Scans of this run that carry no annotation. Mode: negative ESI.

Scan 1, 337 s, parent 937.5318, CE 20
#1 526.1831 | 13%
#2 527.1891 | 6%
#3 528.1878 | 2%
#4 540.2039 | 7%
#5 541.2066 | 28%
#6 542.2045 | 11%
#7 543.2174 | 6%
#8 612.2200 | 4%
#9 613.2269 | 3%
#10 614.2187 | 3%
#11 891.5192 | 10%
#12 892.4971 | 6%
#13 892.5450 | 3%
#14 937.5346 | 100%

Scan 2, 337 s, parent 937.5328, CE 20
#1 526.1883 | 17%
#2 527.1747 | 9%
#3 540.1985 | 10%
#4 541.2075 | 30%
#5 542.2146 | 13%
#6 543.2100 | 6%
#7 612.2311 | 5%
#8 613.2368 | 5%
#9 614.2330 | 3%
#10 616.4853 | 5%
#11 891.5269 | 9%
#12 892.5353 | 7%
#13 893.5297 | 5%
#14 937.5325 | 100%

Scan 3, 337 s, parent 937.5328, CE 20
#1 468.1943 | 2%
#2 526.1908 | 15%
#3 527.1946 | 6%
#4 540.2087 | 4%
#5 541.2087 | 29%
#6 542.2192 | 12%
#7 543.2182 | 7%
#8 612.2214 | 3%
#9 613.2375 | 4%
#10 891.5270 | 3%
#11 892.5153 | 9%
#12 893.5068 | 2%
#13 924.2479 | 2%
#14 937.5362 | 100%

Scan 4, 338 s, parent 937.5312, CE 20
#1 526.1921 | 13%
#2 527.1882 | 6%
#3 540.2016 | 9%
#4 541.2083 | 40%
#5 542.2109 | 13%
#6 543.2126 | 4%
#7 612.2302 | 4%
#8 613.2020 | 3%
#9 613.2313 | 4%
#10 891.5334 | 7%
#11 892.5270 | 5%
#12 893.5268 | 4%
#13 895.4893 | 4%
#14 937.5265 | 100%

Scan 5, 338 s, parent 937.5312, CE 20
#1 526.1763 | 6%
#2 526.2051 | 7%
#3 527.1763 | 7%
#4 528.1812 | 3%
#5 540.2037 | 5%
#6 541.2093 | 28%
#7 542.2158 | 6%
#8 543.2136 | 6%
#9 598.2086 | 3%
#10 612.2238 | 5%
#11 613.2435 | 3%
#12 891.5142 | 6%
#13 892.5318 | 2%
#14 937.5325 | 100%

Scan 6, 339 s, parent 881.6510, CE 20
#1 142.8802 | 19%
#2 199.8069 | 34%
#3 235.7708 | 18%
#4 255.9644 | 18%
#5 277.2070 | 27%
#6 277.2303 | 40%
#7 285.9482 | 23%
#8 497.1208 | 19%
#9 566.2362 | 35%
#10 794.5358 | 89%
#11 838.6832 | 29%
#12 881.6416 | 100%

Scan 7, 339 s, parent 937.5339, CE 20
#1 526.1869 | 22%
#2 527.1819 | 6%
#3 540.1859 | 10%
#4 541.2006 | 44%
#5 541.5102 | 4%
#6 542.2070 | 14%
#7 543.2044 | 6%
#8 564.1792 | 6%
#9 614.2363 | 10%
#10 615.2335 | 5%
#11 891.5163 | 6%
#12 892.5361 | 10%
#13 893.5195 | 5%
#14 937.5339 | 100%

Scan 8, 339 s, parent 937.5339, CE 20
#1 509.1952 | 4%
#2 526.1776 | 13%
#3 527.1794 | 16%
#4 530.9208 | 3%
#5 540.1829 | 6%
#6 541.2109 | 35%
#7 542.2040 | 22%
#8 542.2542 | 7%
#9 543.2141 | 4%
#10 596.2732 | 4%
#11 614.2170 | 5%
#12 891.5328 | 13%
#13 892.5311 | 13%
#14 937.5301 | 100%

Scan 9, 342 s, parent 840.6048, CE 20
#1 134.8855 | 15%
#2 158.9823 | 100%
#3 162.0539 | 14%
#4 188.8677 | 7%
#5 350.9429 | 9%
#6 396.3856 | 8%
#7 438.3952 | 8%
#8 519.2100 | 7%
#9 658.6320 | 7%
#10 659.5906 | 7%
#11 676.6235 | 8%
#12 677.6232 | 9%
#13 769.2406 | 7%
#14 772.5088 | 13%

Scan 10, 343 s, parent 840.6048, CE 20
#1 101.0219 | 32%
#2 113.0204 | 100%
#3 152.9910 | 20%
#4 156.9860 | 71%
#5 158.9792 | 38%
#6 488.1504 | 17%
#7 628.6005 | 20%
#8 680.6219 | 29%
#9 769.4529 | 26%
#10 838.6437 | 34%

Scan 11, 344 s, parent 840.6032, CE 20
#1 100.9337 | 15%
#2 158.9823 | 40%
#3 353.3422 | 23%
#4 658.6076 | 21%
#5 659.6083 | 100%
#6 769.4947 | 38%
#7 770.5897 | 12%

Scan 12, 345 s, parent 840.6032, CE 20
#1 100.9371 | 20%
#2 158.9810 | 51%
#3 513.3073 | 28%
#4 753.3813 | 49%
#5 769.4998 | 88%
#6 795.3864 | 20%
#7 838.6636 | 100%

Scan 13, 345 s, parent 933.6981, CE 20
#1 131.0338 | 8%
#2 200.9512 | 3%
#3 204.2010 | 4%
#4 279.2277 | 5%
#5 466.4255 | 5%
#6 486.9105 | 4%
#7 742.1985 | 3%
#8 774.5228 | 4%
#9 870.6899 | 8%
#10 873.7252 | 5%
#11 890.5309 | 5%
#12 931.6834 | 4%
#13 933.6973 | 100%

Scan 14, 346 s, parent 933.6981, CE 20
#1 279.2357 | 5%
#2 870.6910 | 18%
#3 872.7003 | 11%
#4 933.7056 | 100%

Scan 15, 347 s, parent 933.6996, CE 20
#1 165.9642 | 3%
#2 242.9851 | 3%
#3 534.2159 | 6%
#4 537.1533 | 6%
#5 589.3629 | 5%
#6 871.7155 | 9%
#7 933.6974 | 100%

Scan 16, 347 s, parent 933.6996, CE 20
#1 466.4172 | 9%
#2 508.7010 | 14%
#3 541.1929 | 26%
#4 611.2560 | 7%
#5 613.2462 | 6%
#6 871.7494 | 9%
#7 933.6980 | 100%

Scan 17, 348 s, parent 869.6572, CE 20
#1 101.0235 | 35%
#2 113.0178 | 7%
#3 161.0437 | 15%
#4 179.0632 | 28%
#5 365.3848 | 30%
#6 366.3828 | 9%
#7 393.3881 | 7%
#8 411.3803 | 20%
#9 466.4255 | 100%
#10 467.4090 | 14%
#11 467.4349 | 18%
#12 688.6261 | 7%
#13 708.6255 | 25%
#14 709.6514 | 12%

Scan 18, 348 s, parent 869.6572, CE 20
#1 101.0212 | 34%
#2 113.0220 | 7%
#3 119.0335 | 4%
#4 143.0350 | 5%
#5 149.0435 | 4%
#6 179.0451 | 5%
#7 179.0597 | 13%
#8 365.3686 | 7%
#9 411.3790 | 7%
#10 466.4241 | 100%
#11 467.4321 | 21%
#12 468.4387 | 4%
#13 690.6406 | 4%
#14 708.6423 | 14%

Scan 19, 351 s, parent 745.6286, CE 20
#1 464.4063 | 100%
#2 508.2048 | 27%
#3 573.0540 | 23%

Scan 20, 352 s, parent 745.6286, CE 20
#1 178.8395 | 34%
#2 255.2378 | 83%
#3 706.6284 | 100%
#4 745.6358 | 29%

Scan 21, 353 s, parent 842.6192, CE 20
#1 100.9336 | 87%
#2 140.9854 | 46%
#3 147.1256 | 59%
#4 148.9343 | 100%
#5 156.9194 | 33%
#6 158.9732 | 76%
#7 158.9826 | 54%
#8 490.2108 | 89%
#9 771.5212 | 93%
#10 775.5258 | 78%

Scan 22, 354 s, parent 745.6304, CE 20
#1 684.6558 | 50%
#2 706.6623 | 100%
#3 745.6232 | 67%

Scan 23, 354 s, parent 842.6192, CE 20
#1 114.8972 | 10%
#2 158.9760 | 100%
#3 178.8465 | 9%
#4 475.2546 | 10%
#5 481.3104 | 34%
#6 482.3116 | 24%
#7 509.3344 | 19%
#8 773.5367 | 17%

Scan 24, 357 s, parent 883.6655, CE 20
#1 101.0242 | 7%
#2 119.0319 | 8%
#3 143.0363 | 13%
#4 179.0547 | 7%
#5 255.8167 | 12%
#6 432.3850 | 17%
#7 480.4409 | 30%
#8 480.4724 | 10%
#9 519.2276 | 7%
#10 824.6245 | 8%
#11 854.6444 | 19%
#12 854.8638 | 51%
#13 854.9388 | 13%
#14 883.6591 | 100%

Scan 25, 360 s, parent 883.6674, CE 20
#1 101.0245 | 20%
#2 165.8647 | 8%
#3 179.0586 | 18%
#4 480.4454 | 32%
#5 481.4379 | 12%
#6 518.4225 | 8%
#7 765.6218 | 9%
#8 826.6392 | 17%
#9 846.6840 | 15%
#10 846.9139 | 6%
#11 847.6716 | 7%
#12 854.6222 | 8%
#13 857.6520 | 6%
#14 883.6586 | 100%

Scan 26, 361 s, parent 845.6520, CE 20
#1 844.4992 | 31%
#2 845.6593 | 100%

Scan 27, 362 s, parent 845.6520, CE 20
#1 126.7236 | 100%
#2 255.2319 | 72%

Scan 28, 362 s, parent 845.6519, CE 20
#1 136.8917 | 58%
#2 159.9979 | 55%
#3 164.8888 | 100%
#4 167.0638 | 55%
#5 178.8380 | 58%
#6 274.7922 | 67%
#7 283.2561 | 61%
#8 654.4699 | 94%
#9 827.5534 | 61%

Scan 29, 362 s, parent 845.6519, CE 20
#1 245.6499 | 52%
#2 845.6407 | 100%

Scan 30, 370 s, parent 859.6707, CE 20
#1 241.2141 | 6%
#2 280.2466 | 13%
#3 442.5074 | 13%
#4 798.5984 | 13%
#5 859.6787 | 100%

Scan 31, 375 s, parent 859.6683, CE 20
#1 279.2384 | 100%
#2 339.3183 | 28%
#3 798.6055 | 53%
#4 859.6589 | 71%

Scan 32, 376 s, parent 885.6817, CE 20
#1 178.8464 | 91%
#2 339.3183 | 58%
#3 505.1846 | 100%
#4 590.1694 | 64%
#5 841.6672 | 64%
#6 849.6113 | 67%
#7 859.6778 | 73%
#8 871.7249 | 58%
#9 878.4887 | 55%

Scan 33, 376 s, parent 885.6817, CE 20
#1 279.2289 | 61%
#2 281.2503 | 63%
#3 826.6545 | 100%

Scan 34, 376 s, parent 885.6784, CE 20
#1 139.0876 | 86%
#2 180.7993 | 86%
#3 383.3924 | 86%
#4 835.5458 | 95%
#5 853.5587 | 100%

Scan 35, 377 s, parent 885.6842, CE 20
#1 827.6627 | 100%

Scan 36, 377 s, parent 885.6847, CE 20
#1 102.9450 | 10%
#2 115.0231 | 15%
#3 382.8523 | 21%
#4 486.1667 | 21%
#5 636.1955 | 10%
#6 882.5468 | 14%
#7 885.6868 | 100%

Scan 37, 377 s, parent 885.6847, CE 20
#1 245.0346 | 29%
#2 279.2289 | 29%
#3 339.3522 | 41%
#4 458.1651 | 33%
#5 885.6804 | 100%

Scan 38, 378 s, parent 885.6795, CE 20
#1 157.0804 | 18%
#2 172.9274 | 9%
#3 245.9918 | 8%
#4 544.2269 | 12%
#5 606.2424 | 10%
#6 824.6487 | 8%
#7 841.6764 | 8%
#8 852.6271 | 8%
#9 853.6657 | 8%
#10 859.3738 | 10%
#11 870.5438 | 13%
#12 875.6608 | 24%
#13 885.6743 | 100%

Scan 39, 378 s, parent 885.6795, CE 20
#1 176.8473 | 19%
#2 339.3221 | 24%
#3 534.2420 | 38%
#4 885.6880 | 100%

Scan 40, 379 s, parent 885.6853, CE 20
#1 188.8556 | 17%
#2 367.3639 | 100%
#3 826.5925 | 19%
#4 885.6955 | 35%

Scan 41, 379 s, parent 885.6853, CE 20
#1 176.8574 | 46%
#2 460.2006 | 31%
#3 577.7139 | 38%
#4 704.4871 | 28%
#5 825.6254 | 34%
#6 835.5262 | 62%
#7 838.8458 | 100%

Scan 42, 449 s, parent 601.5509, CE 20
#1 518.5492 | 2%
#2 557.5698 | 100%
#3 558.5655 | 41%
#4 558.7162 | 36%
#5 559.5389 | 27%
#6 559.5707 | 22%
#7 560.5521 | 27%
#8 601.5534 | 69%

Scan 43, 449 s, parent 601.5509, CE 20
#1 464.3939 | 3%
#2 519.5344 | 3%
#3 557.5644 | 100%
#4 558.5723 | 44%
#5 559.5555 | 30%
#6 559.7136 | 8%
#7 560.5598 | 5%
#8 601.5508 | 54%

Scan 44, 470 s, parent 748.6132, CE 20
#1 149.0564 | 7%
#2 149.0682 | 4%
#3 175.0678 | 2%
#4 188.0899 | 5%
#5 189.0892 | 7%
#6 202.0952 | 2%
#7 203.0379 | 4%
#8 256.1545 | 2%
#9 271.1689 | 4%
#10 475.3596 | 4%
#11 479.8354 | 2%
#12 680.5546 | 2%
#13 732.8597 | 3%
#14 748.6194 | 100%

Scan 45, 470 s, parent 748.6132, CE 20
#1 149.0601 | 8%
#2 162.0656 | 9%
#3 174.0580 | 2%
#4 186.0575 | 2%
#5 188.0835 | 4%
#6 202.1025 | 7%
#7 256.1363 | 6%
#8 256.1537 | 4%
#9 271.1792 | 2%
#10 321.2075 | 2%
#11 407.2831 | 3%
#12 461.3942 | 2%
#13 475.3564 | 2%
#14 748.6182 | 100%

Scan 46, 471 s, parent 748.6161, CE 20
#1 149.0646 | 3%
#2 188.0786 | 2%
#3 189.0786 | 1%
#4 202.0957 | 4%
#5 203.1071 | 2%
#6 227.1799 | 1%
#7 339.2386 | 1%
#8 393.2889 | 1%
#9 407.2999 | 4%
#10 476.3567 | 11%
#11 529.3815 | 1%
#12 612.4594 | 3%
#13 734.6098 | 2%
#14 748.6158 | 100%

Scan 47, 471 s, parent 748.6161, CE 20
#1 149.0618 | 12%
#2 150.0697 | 4%
#3 188.0867 | 10%
#4 189.0870 | 3%
#5 189.1662 | 4%
#6 202.1031 | 8%
#7 213.0941 | 1%
#8 256.1389 | 7%
#9 272.1721 | 3%
#10 374.9297 | 1%
#11 406.2938 | 1%
#12 407.2805 | 1%
#13 407.3073 | 2%
#14 748.6117 | 100%

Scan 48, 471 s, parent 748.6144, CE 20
#1 149.0588 | 4%
#2 149.0690 | 3%
#3 188.0689 | 2%
#4 188.0871 | 10%
#5 191.1015 | 2%
#6 202.0977 | 6%
#7 202.1121 | 2%
#8 256.1428 | 3%
#9 257.1503 | 2%
#10 271.1611 | 2%
#11 339.2367 | 2%
#12 340.2295 | 2%
#13 610.9030 | 2%
#14 748.6165 | 100%

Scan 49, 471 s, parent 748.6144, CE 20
#1 149.0630 | 5%
#2 188.0804 | 2%
#3 188.0907 | 8%
#4 189.0766 | 2%
#5 202.1004 | 7%
#6 203.1119 | 2%
#7 256.1573 | 2%
#8 257.1508 | 6%
#9 324.1989 | 7%
#10 325.2177 | 2%
#11 378.1347 | 2%
#12 680.5566 | 3%
#13 733.5699 | 2%
#14 748.6198 | 100%

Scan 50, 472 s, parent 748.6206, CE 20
#1 149.0623 | 7%
#2 188.0786 | 2%
#3 189.0946 | 1%
#4 202.0935 | 5%
#5 256.1500 | 2%
#6 256.2615 | 5%
#7 271.1736 | 5%
#8 340.2390 | 2%
#9 475.4503 | 4%
#10 544.4186 | 2%
#11 588.3721 | 3%
#12 600.1543 | 2%
#13 676.4877 | 2%
#14 748.6164 | 100%

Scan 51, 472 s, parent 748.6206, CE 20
#1 136.0488 | 4%
#2 149.0597 | 6%
#3 176.8489 | 2%
#4 189.0982 | 1%
#5 191.0705 | 4%
#6 202.1002 | 4%
#7 203.1143 | 3%
#8 256.1494 | 2%
#9 271.1678 | 4%
#10 339.2232 | 1%
#11 407.2958 | 2%
#12 467.7461 | 1%
#13 476.3436 | 2%
#14 748.6160 | 100%

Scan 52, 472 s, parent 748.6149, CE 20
#1 149.0584 | 6%
#2 149.0667 | 5%
#3 150.0617 | 4%
#4 188.0759 | 4%
#5 188.0869 | 11%
#6 189.0876 | 3%
#7 202.1021 | 5%
#8 203.1058 | 10%
#9 256.1406 | 2%
#10 389.1535 | 3%
#11 467.5038 | 3%
#12 544.4265 | 3%
#13 745.0663 | 3%
#14 748.6160 | 100%

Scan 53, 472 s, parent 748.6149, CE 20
#1 136.0523 | 2%
#2 149.0587 | 4%
#3 188.0837 | 13%
#4 190.0916 | 3%
#5 202.0965 | 6%
#6 203.1112 | 11%
#7 256.1439 | 8%
#8 260.1675 | 3%
#9 324.2144 | 3%
#10 339.2358 | 4%
#11 475.3732 | 2%
#12 544.4241 | 2%
#13 625.4917 | 2%
#14 748.6158 | 100%

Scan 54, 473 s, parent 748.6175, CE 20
#1 149.0609 | 10%
#2 188.0865 | 10%
#3 202.1046 | 3%
#4 203.1158 | 2%
#5 243.1633 | 2%
#6 252.1097 | 3%
#7 259.1800 | 3%
#8 270.1678 | 4%
#9 271.1678 | 2%
#10 324.2047 | 3%
#11 543.5092 | 3%
#12 612.4996 | 2%
#13 660.7683 | 7%
#14 748.6167 | 100%

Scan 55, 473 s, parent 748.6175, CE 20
#1 136.0547 | 2%
#2 138.0567 | 1%
#3 149.0605 | 13%
#4 178.8376 | 3%
#5 188.0875 | 5%
#6 188.1012 | 3%
#7 202.1056 | 4%
#8 270.1740 | 2%
#9 326.2198 | 2%
#10 339.2253 | 3%
#11 531.4565 | 1%
#12 544.4170 | 1%
#13 611.5065 | 2%
#14 748.6182 | 100%

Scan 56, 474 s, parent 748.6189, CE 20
#1 149.0617 | 83%
#2 185.1030 | 15%
#3 188.0762 | 20%
#4 188.0891 | 31%
#5 197.8136 | 14%
#6 202.0976 | 61%
#7 204.1026 | 19%
#8 256.1522 | 100%
#9 271.1688 | 28%
#10 339.2357 | 78%
#11 407.2983 | 68%
#12 408.2957 | 43%
#13 544.4321 | 17%
#14 679.5218 | 15%

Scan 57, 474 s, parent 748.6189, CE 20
#1 149.0567 | 5%
#2 188.0890 | 8%
#3 189.0945 | 4%
#4 217.1207 | 2%
#5 256.1506 | 2%
#6 324.2155 | 2%
#7 370.0552 | 3%
#8 407.2923 | 2%
#9 445.3055 | 2%
#10 611.4880 | 3%
#11 664.5260 | 2%
#12 728.2688 | 4%
#13 746.4738 | 2%
#14 748.6204 | 100%

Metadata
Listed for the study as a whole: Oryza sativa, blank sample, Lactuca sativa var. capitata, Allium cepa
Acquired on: Waters Xevo G2 Q-Tof
Run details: organism: Sesamum indicum; tissue: leaf, stem; growth med: soil (promix and vermiculite)
Study: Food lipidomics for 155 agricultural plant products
